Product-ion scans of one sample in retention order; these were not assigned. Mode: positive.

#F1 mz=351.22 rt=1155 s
m/z           intensidad
---------------------------
333.0390      100.0
305.1019      20.7
315.0309      15.8
287.0382      7.4
291.1547      6.5
323.2064      5.9
334.1172      4.9

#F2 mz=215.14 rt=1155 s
m/z           intensidad
---------------------------
197.0559      100.0
173.0622      90.1
159.0237      70.6
144.9450      51.3
187.0250      34.6
157.1103      11.0
198.0491      10.9
131.0753      7.9
200.0450      7.6
155.0180      7.2
169.0359      7.0
109.0348      4.6
107.0107      4.3
171.1447      4.1

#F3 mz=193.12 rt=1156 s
m/z           intensidad
---------------------------
136.9964      100.0
175.0119      27.4
150.9506      14.2
108.8640      13.0
56.9431       10.7
164.9483      9.7
175.9796      6.8
147.0029      6.5
133.0840      5.2
151.9031      4.8

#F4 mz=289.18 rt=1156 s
m/z           intensidad
---------------------------
271.0579      100.0
253.2372      12.7
243.1881      12.5
261.1920      11.1
272.1086      8.2
229.0797      6.5
215.1104      4.7
232.9352      4.5
231.1073      4.1

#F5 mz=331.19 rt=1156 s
m/z           intensidad
---------------------------
313.1541      100.0
285.0254      16.6
295.0837      16.5
303.3231      8.1
289.0724      5.6
271.1100      5.5
287.1018      4.9
275.0683      4.6
243.2790      4.3
253.1639      4.2
203.2031      4.2
302.7892      4.2

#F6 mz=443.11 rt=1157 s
m/z           intensidad
---------------------------
425.0712      100.0
397.1017      27.5
407.0649      24.5
424.2799      22.4
398.1369      15.2
221.8918      14.0
399.2980      13.4
315.1854      12.0
379.2772      11.7
297.2273      10.9
381.3813      9.1
406.1253      8.5
316.0791      6.7
355.1754      6.5

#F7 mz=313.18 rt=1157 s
m/z           intensidad
---------------------------
295.1052      100.0
267.1566      37.3
239.1546      21.1
255.2356      17.3
271.1594      12.3
296.2294      11.2
285.1183      10.4
277.0705      10.1
253.1504      9.3
229.2141      8.5
257.1633      8.2
281.1270      7.4
269.2204      7.2
205.1490      7.0

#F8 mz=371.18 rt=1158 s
m/z           intensidad
---------------------------
353.0384      100.0
335.2531      15.5
325.1357      14.1
352.1143      13.1
327.1503      9.6
354.1670      7.1
311.1987      6.6
244.2208      5.1
334.4091      4.8
326.1723      4.7
310.2393      4.5
339.1417      4.0

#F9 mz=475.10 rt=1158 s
m/z           intensidad
---------------------------
457.1704      100.0
456.2144      37.9
439.2293      21.1
411.1829      8.5
421.1725      7.8
415.1270      5.9
430.2491      5.7
329.1909      4.2
347.2726      4.2

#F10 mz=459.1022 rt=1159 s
m/z           intensidad
---------------------------
441.1299      100.0
276.9250      38.9
283.1806      35.9
423.0366      33.6
440.2675      24.1
413.1830      20.7
301.1592      13.7
265.0526      12.0
237.1548      11.7
397.1835      10.0
395.1367      9.7
295.1913      9.1
331.1919      7.7
414.1107      6.2

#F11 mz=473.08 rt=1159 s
m/z           intensidad
---------------------------
455.1295      100.0
315.0819      45.8
454.1574      28.2
427.1021      26.6
437.1124      20.6
429.1857      11.1
445.1530      10.8
345.0876      10.3
248.9905      9.4
225.0427      9.1
327.0883      8.9
209.0749      8.1
413.0894      7.8
436.0930      6.1

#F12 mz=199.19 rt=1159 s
m/z           intensidad
---------------------------
181.0472      100.0
156.9560      56.0
171.1061      33.2
83.9759       17.9
83.0066       17.9
97.9042       17.0
96.9934       16.8
182.0464      16.2
163.0407      15.5
93.0897       15.4
110.9153      13.4
69.0373       12.9
121.0160      11.7
81.0303       11.1

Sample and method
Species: Ircinia campana
Instrument: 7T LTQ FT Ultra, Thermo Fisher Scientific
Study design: Dissolved organic matter in reef seawater was profiled to test how sponge metabolism changes its composition. Seawater entering (inhalant) and exiting (exhalent) two Caribbean sponge species was compared with off reef seawater.
Material: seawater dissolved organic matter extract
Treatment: inhalant reef water
Method: reverse phase LC, positive ESI, FT-ICR
Setting: near-shore hard bottom reef
Dataset: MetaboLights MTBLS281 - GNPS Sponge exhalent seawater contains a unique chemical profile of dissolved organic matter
